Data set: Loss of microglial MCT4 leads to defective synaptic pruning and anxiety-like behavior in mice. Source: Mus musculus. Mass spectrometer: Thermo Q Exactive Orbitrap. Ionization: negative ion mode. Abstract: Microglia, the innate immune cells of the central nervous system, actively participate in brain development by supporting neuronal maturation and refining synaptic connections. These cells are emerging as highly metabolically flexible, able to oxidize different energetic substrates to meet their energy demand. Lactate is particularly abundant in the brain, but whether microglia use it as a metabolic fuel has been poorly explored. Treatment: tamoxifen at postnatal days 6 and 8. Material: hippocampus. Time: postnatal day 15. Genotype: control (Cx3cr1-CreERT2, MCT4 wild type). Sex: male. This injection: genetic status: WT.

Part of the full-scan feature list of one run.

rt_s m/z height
260 334.797 3.8e3
260 195.938 3.8e3
260 192.077 3.4e3
260 100.022 3.2e3
260 210.900 2.8e3
260 96.971 3.9e3
260 156.040 2.7e3
261 99.055 4.5e3
261 258.986 4.3e3
261 173.056 3.7e3
261 286.912 3.4e3
261 145.889 3.2e3
261 234.932 3.2e3
261 336.795 3.5e3
261 306.076 3.1e3
262 116.923 7.9e3
264 147.019 2.7e3
264 99.990 1.2e4
264 80.000 6.1e3
264 82.016 4.5e3
264 254.865 3.0e3
264 123.030 2.9e3
264 233.978 2.7e3
265 135.030 8.0e3
265 154.994 3.2e3
265 101.979 2.7e3
266 154.050 3.0e3
267 114.055 3.3e3
267 283.264 4.9e3
267 182.056 4.5e3
267 173.081 3.3e3
267 167.070 2.9e3
268 123.044 2.8e3
268 339.796 3.4e3
268 175.953 3.1e3
268 83.049 3.0e3
269 100.998 5.8e4
269 85.003 4.8e4
269 99.990 9.8e3
269 136.014 3.6e3
269 200.985 3.4e3
269 189.077 3.3e3
269 128.958 2.8e3
269 134.895 4.2e3
269 158.992 3.5e3
269 151.061 3.3e3
269 154.011 3.0e3
269 186.876 2.9e3
269 320.062 2.8e3
270 135.030 9.4e3
270 311.013 4.5e3
270 134.071 3.7e3
270 183.102 2.8e3
270 161.889 6.6e3
270 137.023 4.4e3
271 158.943 3.5e3
271 130.956 3.1e3
271 92.024 7.8e4
271 115.002 5.6e3
271 254.864 5.1e3
271 256.865 5.1e3
271 253.866 3.7e3
271 351.860 3.7e3
271 191.056 3.5e3
271 168.041 3.2e3
271 142.024 3.1e3
272 254.906 4.7e3
272 236.921 4.3e3
272 342.797 3.4e3
272 116.932 6.1e3
274 92.024 7.2e4
274 317.922 4.4e3
274 168.998 3.7e3
274 112.953 3.6e3
274 139.075 3.4e3
274 194.056 3.0e3
274 85.998 2.9e3
274 100.932 2.9e3
275 272.860 4.0e3
275 286.911 3.2e3
275 130.058 3.0e3
275 159.040 3.0e3
275 138.055 2.7e3
275 75.026 3.3e3
275 146.071 3.3e3
275 177.902 3.0e3
275 167.982 2.9e3
275 164.977 2.7e3
276 169.122 3.1e3
276 184.072 3.1e3
276 252.103 3.1e3
276 217.988 3.0e3
276 254.906 3.0e3
276 170.081 2.8e3
276 116.923 7.8e3
276 159.938 2.8e3
277 115.002 5.9e3
277 270.860 3.5e3
278 269.861 3.8e3
278 128.070 3.7e3
278 159.066 3.5e3
278 96.027 3.0e3
278 125.023 3.8e3
279 92.024 7.5e4
279 168.040 3.9e3
279 100.932 3.6e3
279 154.994 3.5e3
279 99.018 9.2e4
279 96.959 8.1e4
279 173.056 3.6e3
280 103.013 8.8e4
280 129.018 3.7e3
280 173.081 3.6e3
280 85.003 5.3e4
280 135.030 9.2e3
280 183.076 3.8e3
280 195.938 3.6e3
280 145.061 3.3e3
281 283.264 3.9e3
281 149.034 3.1e3
281 150.001 3.1e3
281 198.953 2.8e3
281 134.071 2.7e3
282 92.024 7.0e4
283 153.021 3.4e3
283 194.988 3.3e3
283 96.044 3.2e3
283 151.039 3.2e3
283 259.853 3.1e3
284 98.023 9.6e4
284 115.002 4.7e3
284 192.077 3.0e3
284 134.895 3.0e3
284 200.910 2.8e3
284 168.998 2.7e3
285 147.048 3.1e3
285 163.888 3.0e3
286 76.968 9.1e4
286 118.013 3.5e3
286 173.056 2.8e3
287 161.888 3.2e3
287 169.122 2.8e3
287 115.002 5.6e3
287 144.029 3.3e3
287 299.098 2.8e3
288 176.894 3.3e3
288 139.014 3.4e3
288 130.058 3.3e3
289 76.968 9.5e4
289 177.040 3.1e3
289 130.956 3.1e3
290 115.002 3.7e3
290 192.077 3.1e3
290 153.021 2.7e3
291 96.959 7.6e4
291 145.061 3.3e3
291 317.922 2.9e3
291 222.976 2.7e3
292 209.003 3.3e3
292 139.075 3.2e3
293 161.889 2.7e3
294 159.938 3.1e3
294 180.940 2.8e3
294 94.984 4.3e3
294 129.018 3.7e3
294 167.019 3.1e3
294 102.063 2.7e3
295 116.923 6.3e3
295 126.904 2.8e3
297 206.944 2.8e3
298 99.005 7.7e4
298 116.958 3.0e3
298 168.077 2.8e3
